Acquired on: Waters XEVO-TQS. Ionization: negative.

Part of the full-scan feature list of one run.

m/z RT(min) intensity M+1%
797.423 4.89 6.0e7 -
387.568 4.89 5.9e7 -
797.487 4.89 5.8e7 -
551.952 4.89 5.7e7 -
716.198 4.89 5.6e7 -
797.679 4.89 5.4e7 -
797.615 4.89 5.3e7 -
552.144 4.89 5.3e7 -
470.017 4.89 5.3e7 -
634.140 4.89 5.2e7 -
797.807 4.89 5.0e7 -
797.743 4.89 5.0e7 -
468.225 4.89 4.8e7 -
470.081 4.89 4.8e7 -
305.436 4.89 4.8e7 -
634.204 4.89 4.8e7 -
222.980 4.89 4.4e7 -
797.935 4.89 4.4e7 -
223.237 4.89 4.3e7 -
716.262 4.89 4.3e7 -
797.999 4.89 4.2e7 -
388.144 4.89 4.2e7 -
634.268 4.89 4.2e7 -
388.208 4.89 4.2e7 -
798.063 4.89 3.8e7 -
798.127 4.89 3.7e7 -
552.272 4.89 3.6e7 -
714.086 4.89 3.2e7 -
796.079 4.89 3.1e7 -
716.390 4.89 3.0e7 -
552.336 4.89 3.0e7 -
798.191 4.89 3.0e7 -
470.337 4.89 2.9e7 -
305.500 4.89 2.8e7 -
550.160 4.89 2.8e7 -
716.454 4.89 2.7e7 -
798.255 4.89 2.6e7 -
552.400 4.89 2.5e7 -
305.564 4.89 2.5e7 -
716.582 4.89 2.5e7 -
634.844 4.89 2.4e7 -
634.460 4.89 2.3e7 -
798.319 4.89 2.2e7 -
634.524 4.89 2.2e7 -
634.588 4.89 2.2e7 -
223.365 4.89 2.2e7 -
552.528 4.89 2.1e7 -
552.592 4.89 2.1e7 -
306.012 4.89 2.1e7 -
552.464 4.89 2.0e7 -
305.820 4.89 2.0e7 -
634.908 4.89 2.0e7 -
305.628 4.89 2.0e7 -
306.140 4.89 1.9e7 -
798.383 4.89 1.9e7 -
305.884 4.89 1.9e7 -
552.784 4.89 1.9e7 -
717.094 4.89 1.9e7 -
635.100 4.89 1.9e7 -
717.030 4.89 1.8e7 -
552.848 4.89 1.8e7 -
552.912 4.89 1.8e7 -
635.036 4.89 1.8e7 -
306.204 4.89 1.8e7 -
798.575 4.89 1.8e7 -
552.976 4.89 1.7e7 -
632.092 4.89 1.7e7 -
798.447 4.89 1.7e7 -
634.972 4.89 1.7e7 -
798.511 4.89 1.7e7 -
552.656 4.89 1.6e7 -
470.465 4.89 1.6e7 -
470.657 4.89 1.6e7 -
553.104 4.89 1.5e7 -
388.528 4.89 1.5e7 -
470.785 4.89 1.5e7 -
717.222 4.89 1.5e7 -
798.767 4.89 1.5e7 -
635.228 4.89 1.5e7 -
470.593 4.89 1.4e7 -
470.850 4.89 1.4e7 -
553.040 4.89 1.4e7 -
553.168 4.89 1.3e7 -
798.831 4.89 1.3e7 -
798.895 4.89 1.3e7 -
388.592 4.89 1.3e7 -
470.721 4.89 1.3e7 -
222.404 4.89 1.3e7 -
141.161 4.94 1.3e8 -
140.649 4.94 1.3e8 -
140.713 4.94 1.3e8 -
141.289 4.94 1.3e8 -
304.348 4.94 6.6e7 -
141.417 4.94 3.7e7 -
634.716 4.94 2.4e7 -
305.948 4.94 2.2e7 -
820.721 5.03 1.5e7 -
820.657 5.03 1.3e7 -
820.785 5.03 1.3e7 -
820.529 5.03 1.3e7 -
165.170 5.55 1.4e7 -
164.850 5.55 1.3e7 -
164.914 5.64 1.3e7 -
164.978 5.73 1.6e7 -
115.040 6.91 1.1e8 -
114.976 6.91 1.1e8 -
115.168 6.91 1.0e8 -
114.784 6.91 9.7e7 -
253.005 6.91 3.4e7 -
252.813 6.91 3.3e7 -
252.749 6.91 2.9e7 -
253.197 6.91 2.8e7 -
252.493 6.91 2.2e7 -
175.157 6.91 2.0e7 -
71.183 6.91 1.7e7 -
253.326 6.91 1.5e7 -
114.720 6.96 8.6e7 -
114.656 6.96 7.7e7 -
114.528 6.96 5.7e7 -
114.464 6.96 3.6e7 -
114.400 6.96 1.3e7 -
114.912 7.00 1.0e8 -
115.104 7.05 1.1e8 -
114.848 7.05 1.1e8 -
115.232 7.05 9.4e7 -
114.592 7.05 6.9e7 -
115.296 7.05 6.7e7 -
252.877 7.05 3.7e7 -
252.941 7.05 3.5e7 -
252.685 7.05 3.4e7 -
115.360 7.05 3.4e7 -
253.133 7.05 3.0e7 -
252.621 7.05 2.9e7 -
175.029 7.05 2.9e7 -
174.837 7.05 2.7e7 -
174.645 7.05 2.7e7 -
174.901 7.05 2.7e7 -
174.773 7.05 2.6e7 -
71.055 7.05 2.5e7 -
174.581 7.05 2.4e7 -
174.709 7.05 2.4e7 -
174.965 7.05 2.4e7 -
253.261 7.05 2.3e7 -
175.093 7.05 2.2e7 -
70.927 7.05 2.2e7 -
70.863 7.05 2.1e7 -
70.799 7.05 1.9e7 -
174.517 7.05 1.9e7 -
71.119 7.05 1.8e7 -
252.429 7.05 1.8e7 -
70.991 7.05 1.8e7 -
70.671 7.05 1.7e7 -
70.607 7.05 1.6e7 -
175.221 7.05 1.6e7 -
70.735 7.05 1.5e7 -
174.453 7.05 1.4e7 -
71.247 7.05 1.4e7 -
117.281 7.18 1.3e8 -
117.217 7.18 1.3e8 -
117.025 7.18 1.3e8 -
116.640 7.18 1.3e8 -
256.911 7.18 2.2e7 -
98.970 7.18 1.4e7 -
257.231 7.18 1.4e7 -
117.217 7.27 1.3e8 -
257.167 7.27 1.7e7 -
117.153 7.31 1.3e8 -
117.089 7.31 1.3e8 -
116.961 7.31 1.3e8 -
116.897 7.31 1.3e8 -
116.769 7.31 1.3e8 -
116.833 7.31 1.3e8 -
116.704 7.31 1.3e8 -
116.576 7.31 1.3e8 -
116.512 7.31 1.2e8 -
117.345 7.31 1.2e8 -
116.448 7.31 6.2e7 -
72.976 7.31 5.6e7 -
72.784 7.31 5.6e7 -
73.104 7.31 5.4e7 -
73.040 7.31 5.2e7 -
117.409 7.31 5.1e7 -
73.168 7.31 5.0e7 -
72.912 7.31 4.6e7 -
72.848 7.31 4.5e7 -
72.656 7.31 4.5e7 -
72.720 7.31 4.3e7 -
73.232 7.31 4.2e7 -
72.592 7.31 3.6e7 -
73.296 7.31 3.0e7 -
72.528 7.31 2.4e7 -
257.039 7.31 2.3e7 -
256.783 7.31 2.1e7 -
73.360 7.31 2.1e7 -
256.655 7.31 2.1e7 -
116.384 7.31 2.0e7 -
257.103 7.31 2.0e7 -
256.975 7.31 2.0e7 -
256.847 7.31 2.0e7 -
256.718 7.31 1.7e7 -
256.590 7.31 1.7e7 -
257.295 7.31 1.6e7 -
117.985 7.31 1.5e7 -
98.650 7.31 1.5e7 -
118.049 7.31 1.5e7 -
98.906 7.31 1.5e7 -
98.778 7.31 1.4e7 -
99.098 7.31 1.4e7 -
118.177 7.31 1.4e7 -
98.842 7.31 1.3e7 -
256.526 7.31 1.3e7 -
98.714 7.31 1.3e7 -
99.162 7.31 1.3e7 -
99.034 7.31 1.3e7 -
117.921 7.31 1.3e7 -
274.580 7.53 1.3e8 -
274.708 7.53 1.3e8 -
274.772 7.53 1.3e8 -
275.156 7.53 1.3e8 -
275.092 7.53 1.3e8 -
275.028 7.53 1.3e8 -
274.900 7.53 1.3e8 -
133.287 7.53 1.3e8 -
133.223 7.53 1.3e8 -
133.158 7.53 1.3e8 -
133.030 7.53 1.3e8 -
132.966 7.53 1.3e8 -
132.902 7.53 1.3e8 -
133.094 7.53 1.3e8 -
132.838 7.53 1.3e8 -
132.774 7.53 1.3e8 -
132.710 7.53 1.3e8 -
132.646 7.53 1.3e8 -
132.582 7.53 1.3e8 -
132.518 7.53 1.3e8 -
133.351 7.53 1.3e8 -
274.516 7.53 1.3e8 -
274.452 7.53 1.2e8 -
132.454 7.53 1.1e8 -
274.388 7.53 9.2e7 -
308.765 7.53 8.0e7 -
308.957 7.53 8.0e7 -
308.893 7.53 7.9e7 -
308.829 7.53 7.7e7 -
308.637 7.53 6.8e7 -
309.085 7.53 6.7e7 -
308.701 7.53 6.5e7 -
309.149 7.53 6.4e7 -
308.509 7.53 6.0e7 -
273.939 7.53 5.4e7 -
273.811 7.53 5.4e7 -
308.445 7.53 5.3e7 -
274.003 7.53 5.3e7 -
273.747 7.53 5.3e7 -
273.875 7.53 5.2e7 -
273.555 7.53 5.1e7 -
273.619 7.53 5.1e7 -
114.976 7.53 4.9e7 -
274.067 7.53 4.9e7 -
273.683 7.53 4.8e7 -
114.912 7.53 4.7e7 -
115.104 7.53 4.7e7 -
274.131 7.53 4.5e7 -
309.213 7.53 4.4e7 -
115.168 7.53 4.3e7 -
274.324 7.53 4.2e7 -
114.848 7.53 4.1e7 -
274.196 7.53 4.1e7 -
115.232 7.53 3.9e7 -
274.260 7.53 3.9e7 -
114.656 7.53 3.7e7 -
308.381 7.53 3.5e7 -
114.720 7.53 3.5e7 -
273.427 7.53 3.1e7 -
115.296 7.53 2.6e7 -
114.528 7.53 2.4e7 -
134.119 7.53 2.2e7 -
133.927 7.53 2.2e7 -
133.863 7.53 2.2e7 -
134.183 7.53 1.8e7 -
133.799 7.53 1.8e7 -
308.317 7.53 1.8e7 -
115.360 7.53 1.3e7 -
134.311 7.53 1.3e7 -
275.348 7.57 1.1e8 -
133.415 7.57 7.7e7 -
309.021 7.57 7.2e7 -
308.573 7.57 6.7e7 -
275.412 7.57 6.5e7 -
115.040 7.57 5.2e7 -
132.390 7.57 4.6e7 -
114.784 7.57 4.5e7 -
273.491 7.57 4.4e7 -
275.476 7.57 4.4e7 -
309.277 7.57 4.1e7 -
275.540 7.57 3.5e7 -
114.592 7.57 3.2e7 -
276.052 7.57 3.0e7 -
275.924 7.57 2.9e7 -
275.796 7.57 2.9e7 -
276.180 7.57 2.8e7 -
275.860 7.57 2.6e7 -
276.116 7.57 2.6e7 -
275.988 7.57 2.6e7 -
134.055 7.57 2.5e7 -
275.604 7.57 2.4e7 -
275.732 7.57 2.4e7 -
275.668 7.57 2.3e7 -
133.991 7.57 2.3e7 -
309.341 7.57 2.2e7 -
276.244 7.57 2.2e7 -
133.735 7.57 1.9e7 -
309.405 7.57 1.9e7 -
133.479 7.57 1.8e7 -
134.247 7.57 1.8e7 -
276.308 7.57 1.8e7 -
133.671 7.57 1.8e7 -
114.464 7.57 1.6e7 -
288.920 7.57 1.3e7 -
97.049 7.97 1.1e8 -
96.985 7.97 1.0e8 -
96.921 7.97 9.9e7 -
97.113 7.97 9.7e7 -
96.793 7.97 9.6e7 -
96.857 7.97 9.4e7 -
96.729 7.97 8.9e7 -
96.601 7.97 8.4e7 -
96.665 7.97 8.2e7 -
97.177 7.97 8.0e7 -
96.537 7.97 7.0e7 -
96.473 7.97 6.0e7 -
97.241 7.97 5.7e7 -
96.409 7.97 3.1e7 -
97.305 7.97 2.7e7 -
78.738 8.10 1.2e8 -
78.866 8.10 1.1e8 -
79.058 8.10 1.1e8 -
78.930 8.10 1.1e8 -
78.994 8.10 1.1e8 -
78.674 8.10 1.0e8 -
78.610 8.10 1.0e8 -
78.546 8.10 9.8e7 -
79.122 8.10 9.4e7 -
79.186 8.10 8.5e7 -
78.482 8.10 7.4e7 -
177.014 8.10 5.3e7 -
176.886 8.10 5.2e7 -
176.822 8.10 5.1e7 -
176.950 8.10 4.9e7 -
176.630 8.10 4.4e7 -
176.694 8.10 4.3e7 -
177.078 8.10 4.2e7 -
177.142 8.10 3.6e7 -
78.418 8.10 3.3e7 -
177.206 8.10 3.3e7 -
176.438 8.10 2.7e7 -
176.373 8.10 2.1e7 -
194.812 8.10 2.1e7 -
194.876 8.10 1.9e7 -
194.748 8.10 1.7e7 -
194.619 8.10 1.5e7 -
195.068 8.10 1.5e7 -
194.940 8.10 1.4e7 -
194.684 8.10 1.3e7 -
194.555 8.10 1.3e7 -
236.361 8.14 1.3e8 -
236.425 8.14 9.2e7 -
235.400 8.14 8.9e7 -
236.489 8.14 5.9e7 -
237.065 8.14 4.8e7 -
236.809 8.14 4.5e7 -
237.001 8.14 4.4e7 -
236.873 8.14 4.3e7 -
237.193 8.14 4.1e7 -
236.937 8.14 4.1e7 -
237.129 8.14 4.1e7 -
236.617 8.14 4.1e7 -
236.745 8.14 3.9e7 -
236.681 8.14 3.9e7 -
236.553 8.14 3.6e7 -
237.257 8.14 3.3e7 -
238.089 8.14 3.0e7 -
238.217 8.14 3.0e7 -
115.168 8.14 2.9e7 -
115.104 8.14 2.8e7 -
114.848 8.14 2.8e7 -
114.976 8.14 2.7e7 -
115.040 8.14 2.6e7 -
114.912 8.14 2.6e7 -
237.321 8.14 2.6e7 -
237.641 8.14 2.4e7 -
114.784 8.14 2.3e7 -
115.232 8.14 2.2e7 -
114.720 8.14 2.2e7 -
237.449 8.14 2.2e7 -
114.592 8.14 2.0e7 -
115.296 8.14 2.0e7 -
237.385 8.14 1.8e7 -
114.528 8.14 1.8e7 -
148.972 8.14 1.5e7 -
